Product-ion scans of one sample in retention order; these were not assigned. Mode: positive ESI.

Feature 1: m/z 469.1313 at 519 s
134.983 [33],
155.001 [31],
162.090 [31],
167.056 [423],
168.056 [72],
180.059 [31],
200.102 [35],
205.122 [32],
214.015 [32],
228.114 [31],
246.062 [38],
265.157 [41],
273.032 [43],
274.073 [134],
289.147 [30],
310.040 [31],
333.288 [31],
348.819 [31],
372.115 [32],
373.122 [49],
401.132 [47],
403.130 [75],
405.149 [33],
427.202 [37],
428.208 [37],
431.047 [33],
431.148 [999],
431.218 [38],
432.148 [188],
433.145 [723],
434.146 [109],
435.138 [179],
467.122 [148]

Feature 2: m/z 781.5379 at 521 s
63.057 [263],
137.096 [273],
147.084 [288],
171.116 [258],
199.135 [258],
211.157 [323],
229.119 [328],
230.123 [373],
243.140 [363],
259.160 [273],
261.112 [308],
272.204 [298],
277.139 [293],
278.159 [278],
283.204 [263],
291.157 [263],
297.183 [403],
313.212 [408],
314.178 [363],
317.209 [263],
325.209 [313],
327.200 [328],
327.224 [383],
339.245 [268],
345.205 [393],
352.281 [328],
383.244 [343],
395.253 [452],
464.304 [283],
469.117 [303],
479.352 [263],
507.125 [268],
773.583 [348],
777.422 [283],
779.445 [393],
779.500 [999]

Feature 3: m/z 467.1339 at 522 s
98.977 [68],
107.080 [69],
151.074 [77],
167.056 [361],
168.058 [137],
178.131 [65],
189.089 [66],
205.125 [68],
207.096 [69],
214.012 [73],
225.790 [83],
236.085 [70],
265.157 [77],
265.906 [73],
274.076 [117],
276.073 [94],
280.135 [86],
303.157 [75],
307.159 [62],
320.094 [80],
371.126 [107],
373.226 [73],
392.994 [62],
401.128 [132],
402.134 [62],
403.128 [104],
405.362 [68],
407.258 [77],
415.809 [63],
427.200 [303],
428.201 [210],
431.147 [999],
432.151 [240],
433.146 [500],
434.147 [147],
465.274 [66]

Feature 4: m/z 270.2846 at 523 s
93.072 [208],
139.011 [165],
146.966 [200],
149.107 [170],
156.998 [170],
159.118 [248],
159.137 [204],
173.038 [226],
181.157 [178],
183.130 [222],
187.168 [183],
201.186 [508],
209.132 [187],
210.008 [165],
219.194 [165],
223.168 [213],
226.009 [187],
228.021 [222],
229.218 [999],
230.219 [178]

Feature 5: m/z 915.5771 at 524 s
147.077 [124],
167.055 [692],
168.061 [120],
171.078 [110],
181.067 [131],
196.032 [115],
217.119 [165],
229.119 [160],
235.172 [135],
257.159 [124],
283.345 [126],
329.174 [171],
348.147 [115],
369.185 [117],
375.209 [117],
395.181 [189],
402.141 [122],
403.131 [142],
405.134 [120],
431.145 [769],
432.154 [117],
433.145 [557],
434.146 [390],
435.138 [144],
467.127 [803],
468.127 [338],
469.122 [999],
471.120 [591],
472.122 [115],
479.327 [126],
538.287 [144],
547.317 [158],
571.303 [162],
577.319 [117],
912.537 [196],
913.544 [120]

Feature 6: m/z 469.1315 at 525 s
119.045 [58],
149.022 [56],
161.096 [64],
167.056 [413],
168.059 [158],
171.111 [52],
178.162 [102],
180.059 [90],
207.202 [51],
227.078 [56],
239.242 [53],
252.179 [52],
274.074 [96],
276.077 [65],
280.122 [54],
290.129 [54],
311.289 [59],
316.095 [69],
389.439 [55],
401.133 [123],
402.139 [97],
403.133 [99],
427.197 [296],
429.211 [72],
431.148 [999],
432.150 [245],
433.144 [703],
434.148 [156],
435.143 [124],
436.146 [55],
452.145 [63],
466.184 [54],
467.128 [134],
467.271 [58],
467.318 [70],
469.130 [152]

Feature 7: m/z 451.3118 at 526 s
109.104 [391],
119.048 [427],
155.145 [400],
165.122 [400],
167.144 [391],
169.108 [381],
181.046 [409],
189.087 [409],
193.001 [400],
197.053 [381],
227.141 [427],
229.038 [509],
236.146 [381],
249.201 [536],
250.125 [381],
251.042 [672],
252.087 [400],
254.096 [926],
273.052 [381],
284.133 [509],
296.153 [418],
296.198 [381],
297.182 [463],
303.234 [418],
313.206 [391],
319.194 [463],
331.202 [454],
337.194 [391],
362.705 [381],
407.101 [381],
408.295 [427],
413.191 [681],
449.139 [618],
449.205 [445],
449.251 [454],
449.299 [999]

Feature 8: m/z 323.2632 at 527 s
64.924 [357],
117.067 [389],
122.109 [373],
133.103 [341],
135.110 [579],
137.099 [396],
140.017 [436],
159.110 [333],
161.124 [341],
179.139 [285],
191.145 [381],
192.084 [325],
193.159 [333],
198.164 [373],
199.129 [721],
200.133 [285],
205.156 [468],
240.204 [285],
248.231 [428],
249.106 [460],
259.212 [389],
262.210 [420],
271.197 [444],
275.207 [341],
277.216 [642],
290.115 [277],
295.191 [309],
298.143 [277],
306.382 [317],
321.159 [270],
321.199 [381],
321.240 [999]

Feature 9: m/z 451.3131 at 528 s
109.112 [782],
112.038 [724],
124.974 [579],
133.105 [579],
151.073 [724],
157.100 [579],
159.122 [608],
172.000 [623],
195.116 [565],
204.122 [623],
214.079 [637],
227.045 [565],
231.133 [680],
231.217 [884],
233.152 [594],
236.146 [768],
239.140 [594],
240.142 [565],
252.046 [695],
254.085 [637],
255.095 [999],
257.139 [724],
276.161 [623],
289.109 [594],
320.179 [623],
349.206 [782],
376.290 [739],
391.276 [782],
391.316 [724],
395.210 [579],
413.175 [956],
417.149 [608],
417.255 [666],
437.217 [623],
449.238 [623],
449.300 [623]

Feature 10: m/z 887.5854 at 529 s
185.031 [64],
253.090 [66],
361.230 [61],
460.226 [88],
487.259 [77],
488.336 [66],
493.267 [65],
513.237 [67],
524.282 [97],
530.337 [69],
531.243 [371],
532.241 [153],
533.252 [91],
546.274 [62],
548.245 [75],
549.248 [426],
550.259 [129],
559.231 [231],
560.231 [121],
577.244 [67],
590.984 [66],
591.260 [999],
592.263 [460],
592.325 [64],
593.268 [94],
594.279 [118],
608.264 [194],
609.269 [523],
610.270 [225],
611.271 [75],
751.398 [63],
869.559 [176],
870.555 [61],
883.593 [67],
885.333 [63],
885.562 [72]

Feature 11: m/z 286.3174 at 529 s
109.100 [291],
133.098 [311],
142.038 [245],
147.082 [271],
149.133 [291],
153.067 [351],
159.117 [238],
170.020 [324],
195.178 [238],
202.890 [238],
210.031 [357],
210.112 [337],
220.945 [291],
226.137 [251],
261.186 [278],
268.327 [265],
277.221 [278],
284.293 [999]

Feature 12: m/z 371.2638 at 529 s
109.102 [756],
117.988 [557],
141.067 [571],
159.122 [514],
177.022 [557],
181.016 [671],
187.116 [785],
189.125 [842],
200.981 [557],
201.153 [614],
207.171 [571],
213.210 [828],
220.936 [571],
221.048 [557],
240.016 [671],
247.047 [557],
249.260 [542],
269.077 [671],
273.147 [585],
279.236 [600],
280.175 [600],
305.240 [671],
309.210 [542],
309.305 [585],
313.128 [871],
317.766 [756],
318.124 [514],
325.263 [699],
332.290 [942],
332.781 [557],
341.292 [985],
341.303 [799],
342.176 [528],
350.804 [628],
369.262 [628],
369.303 [999]

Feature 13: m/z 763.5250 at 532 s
132.051 [289],
145.098 [398],
149.031 [255],
163.078 [244],
191.106 [398],
193.127 [263],
203.100 [255],
223.129 [406],
237.140 [304],
243.129 [308],
249.145 [398],
261.189 [293],
293.175 [383],
299.137 [342],
303.156 [676],
307.151 [289],
309.165 [274],
311.200 [244],
317.167 [248],
321.168 [346],
327.197 [263],
328.231 [282],
343.199 [278],
345.233 [271],
349.272 [274],
361.238 [999],
362.233 [289],
393.246 [267],
411.265 [353],
433.302 [297],
465.332 [301],
531.381 [259],
617.415 [285],
759.411 [357],
761.451 [522],
761.494 [443]

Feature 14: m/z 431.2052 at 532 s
217.118 [34],
226.956 [47],
303.157 [169],
304.153 [38],
349.273 [999],
350.274 [330],
351.279 [98],
352.290 [31],
429.196 [76],
429.303 [65],
431.200 [125]

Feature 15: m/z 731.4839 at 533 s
191.107 [336],
205.083 [203],
207.101 [199],
223.131 [504],
249.145 [303],
265.137 [174],
275.160 [305],
279.157 [309],
291.157 [297],
303.158 [544],
304.162 [256],
305.176 [242],
307.145 [244],
321.168 [999],
345.245 [180],
346.245 [176],
347.186 [231],
359.217 [287],
360.229 [514],
361.236 [897],
362.240 [332],
363.253 [201],
365.196 [272],
375.213 [514],
376.222 [327],
377.230 [514],
378.235 [315],
379.244 [540],
393.227 [225],
395.242 [389],
429.269 [215],
431.295 [180],
541.312 [184],
635.418 [178],
645.406 [201],
729.452 [500]

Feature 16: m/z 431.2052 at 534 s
303.157 [123],
304.159 [41],
349.272 [999],
350.275 [354],
351.282 [70],
429.201 [39],
429.299 [57]

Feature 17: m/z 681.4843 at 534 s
303.262 [45],
351.287 [999],
352.292 [180],
361.236 [33]

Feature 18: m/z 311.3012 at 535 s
107.088 [219],
111.118 [497],
121.099 [242],
123.116 [501],
125.134 [457],
140.156 [228],
149.131 [399],
153.124 [202],
159.931 [219],
165.135 [251],
165.166 [345],
171.137 [255],
178.191 [210],
179.147 [210],
179.187 [251],
180.035 [206],
180.142 [202],
185.201 [246],
191.169 [278],
201.091 [206],
205.204 [215],
213.181 [224],
224.187 [264],
230.078 [215],
233.228 [206],
235.135 [224],
245.226 [515],
246.230 [363],
249.254 [322],
263.236 [564],
265.239 [206],
267.270 [999],
268.268 [305],
275.268 [345],
309.132 [260],
309.271 [246]

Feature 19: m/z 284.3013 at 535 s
102.091 [587],
111.117 [412],
115.077 [231],
120.877 [231],
125.094 [262],
135.119 [618],
136.121 [281],
138.104 [306],
141.157 [281],
153.131 [337],
163.146 [543],
167.140 [287],
168.141 [343],
177.165 [256],
183.122 [275],
185.174 [250],
191.178 [281],
198.887 [225],
200.200 [512],
205.196 [275],
206.195 [250],
241.878 [262],
242.070 [250],
247.242 [999],
248.248 [337],
253.096 [275],
265.134 [306],
265.255 [475],
266.244 [231],
271.328 [268],
282.269 [250]

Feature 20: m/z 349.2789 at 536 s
105.079 [83],
107.088 [83],
120.055 [87],
123.081 [104],
133.103 [83],
141.001 [93],
167.113 [75],
173.122 [108],
173.140 [74],
190.990 [80],
195.083 [78],
207.070 [75],
207.173 [263],
208.177 [152],
213.093 [87],
223.133 [89],
231.055 [78],
238.790 [78],
241.071 [78],
246.150 [90],
252.814 [78],
255.215 [80],
259.122 [78],
291.952 [89],
300.999 [89],
302.118 [80],
303.268 [120],
305.246 [117],
306.256 [114],
308.035 [110],
331.259 [108],
333.282 [107],
335.158 [90],
346.207 [78],
346.240 [86],
347.255 [999]

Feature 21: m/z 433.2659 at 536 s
95.081 [79],
109.099 [83],
121.097 [91],
123.077 [105],
123.116 [85],
129.070 [79],
181.043 [89],
184.092 [89],
184.887 [83],
185.131 [79],
187.775 [91],
197.092 [93],
197.112 [93],
213.052 [97],
223.124 [85],
237.089 [101],
256.259 [101],
287.234 [101],
288.926 [81],
337.194 [93],
349.273 [999],
350.272 [500],
365.096 [95],
365.262 [85],
366.043 [89],
374.276 [101],
376.706 [101],
377.228 [190],
378.214 [107],
385.299 [87],
395.198 [89],
401.068 [101],
430.993 [87],
431.186 [234],
431.259 [129],
431.316 [105]

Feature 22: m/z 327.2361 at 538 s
90.121 [253],
93.070 [247],
105.067 [298],
121.103 [253],
133.101 [264],
145.102 [241],
154.133 [286],
156.099 [269],
163.149 [275],
165.164 [236],
179.184 [253],
183.119 [264],
185.150 [241],
200.102 [247],
203.180 [309],
217.045 [253],
219.206 [230],
222.100 [264],
243.205 [275],
245.127 [337],
245.227 [247],
253.254 [292],
260.094 [275],
263.240 [455],
265.256 [421],
279.236 [236],
281.249 [999],
282.258 [247],
284.153 [264],
284.272 [264],
287.174 [286],
299.259 [673],
300.261 [247],
309.098 [258],
325.246 [247],
325.273 [298]

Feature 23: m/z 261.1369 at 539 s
96.091 [505],
97.071 [662],
109.106 [617],
118.883 [550],
134.104 [539],
139.109 [539],
165.173 [550],
187.149 [404],
192.128 [460],
200.144 [404],
201.117 [584],
203.148 [494],
203.182 [415],
216.126 [528],
221.117 [617],
230.148 [494],
245.222 [505],
256.789 [449],
258.277 [752],
259.136 [505],
259.283 [999]

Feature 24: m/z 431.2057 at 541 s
193.019 [31],
226.953 [83],
275.156 [36],
349.272 [999],
350.275 [265],
351.285 [38],
352.279 [32],
429.198 [70],
429.303 [92]

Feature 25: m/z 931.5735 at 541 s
161.058 [823],
165.123 [571],
170.059 [445],
174.029 [512],
175.077 [671],
177.133 [403],
205.116 [462],
229.121 [731],
233.110 [487],
243.104 [537],
260.193 [411],
261.111 [999],
270.132 [428],
295.134 [747],
296.146 [411],
325.176 [806],
357.131 [571],
362.189 [420],
376.235 [411],
387.121 [453],
393.238 [504],
395.186 [420],
396.184 [596],
401.209 [437],
405.298 [411],
408.238 [462],
429.235 [420],
447.283 [462],
449.253 [504],
450.344 [453],
489.299 [453],
531.302 [604],
547.300 [520],
711.404 [545],
928.515 [470],
929.534 [722]

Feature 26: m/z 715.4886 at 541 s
135.002 [236],
191.102 [299],
191.140 [257],
195.105 [295],
223.132 [329],
236.134 [295],
245.099 [265],
262.948 [240],
275.161 [561],
277.168 [236],
279.154 [329],
291.157 [843],
303.155 [885],
304.166 [679],
305.171 [906],
317.180 [308],
321.198 [261],
333.174 [325],
335.181 [253],
347.183 [645],
349.270 [270],
361.242 [531],
362.240 [649],
363.249 [417],
365.256 [257],
377.231 [518],
378.233 [304],
379.247 [417],
389.270 [295],
449.325 [236],
517.348 [240],
529.375 [232],
670.307 [261],
685.386 [240],
712.426 [265],
713.468 [999]

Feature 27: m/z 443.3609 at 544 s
97.065 [335],
107.085 [231],
109.063 [339],
113.018 [271],
123.118 [457],
125.092 [335],
133.104 [362],
137.137 [402],
142.081 [240],
149.092 [380],
155.093 [231],
172.931 [231],
175.155 [276],
191.178 [258],
223.135 [312],
244.128 [235],
255.176 [307],
265.951 [231],
291.219 [240],
313.262 [307],
324.234 [244],
325.259 [240],
328.307 [244],
361.280 [235],
363.292 [244],
365.108 [240],
365.282 [452],
383.294 [810],
407.331 [298],
409.348 [366],
410.360 [384],
425.377 [307],
427.321 [271],
441.306 [999],
441.380 [520],
441.768 [443]

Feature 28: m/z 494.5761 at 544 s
109.064 [536],
156.104 [608],
167.110 [666],
189.103 [579],
191.116 [926],
194.087 [666],
205.133 [564],
220.936 [564],
238.157 [680],
242.291 [680],
243.286 [680],
257.159 [709],
284.180 [709],
301.179 [796],
318.789 [666],
321.242 [564],
332.148 [680],
346.241 [608],
357.083 [594],
372.289 [536],
377.228 [564],
383.204 [564],
404.300 [652],
415.120 [564],
418.293 [564],
427.016 [550],
445.262 [579],
450.425 [999],
455.113 [637],
455.334 [608],
456.181 [984],
459.126 [738],
461.291 [536],
465.403 [564],
491.305 [637],
492.466 [680]

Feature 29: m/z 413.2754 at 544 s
123.877 [676],
125.057 [676],
138.109 [646],
139.112 [830],
143.105 [646],
145.101 [892],
147.996 [630],
149.095 [784],
168.100 [599],
172.994 [676],
177.160 [968],
185.128 [692],
188.985 [676],
201.128 [630],
210.138 [768],
215.115 [692],
220.100 [892],
245.062 [738],
275.141 [738],
285.067 [722],
293.103 [799],
298.199 [630],
316.069 [707],
329.253 [722],
337.279 [707],
352.218 [984],
353.244 [999],
354.247 [692],
355.249 [615],
357.139 [707],
357.226 [830],
381.022 [646],
391.253 [692],
393.310 [753],
394.302 [707],
411.290 [615]

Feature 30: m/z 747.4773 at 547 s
139.036 [144],
175.146 [121],
207.098 [119],
215.093 [112],
223.132 [221],
226.950 [172],
229.121 [110],
247.131 [129],
256.189 [117],
261.118 [144],
265.144 [201],
268.267 [119],
275.162 [140],
303.157 [151],
305.168 [318],
341.177 [125],
343.226 [112],
361.230 [365],
361.305 [115],
362.235 [176],
373.194 [168],
377.231 [289],
391.224 [121],
460.238 [131],
475.259 [136],
485.278 [161],
530.311 [151],
644.376 [121],
653.307 [148],
693.365 [129],
699.393 [144],
709.378 [999],
710.385 [208],
711.368 [286],
730.517 [119],
745.431 [386]

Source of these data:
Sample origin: Cyanobacteria
Mass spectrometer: maXis
Preparation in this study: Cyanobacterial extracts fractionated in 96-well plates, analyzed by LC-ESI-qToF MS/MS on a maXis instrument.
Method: LC-ESI-qToF MS/MS, maXis
Study: Cyanobacteria
Repository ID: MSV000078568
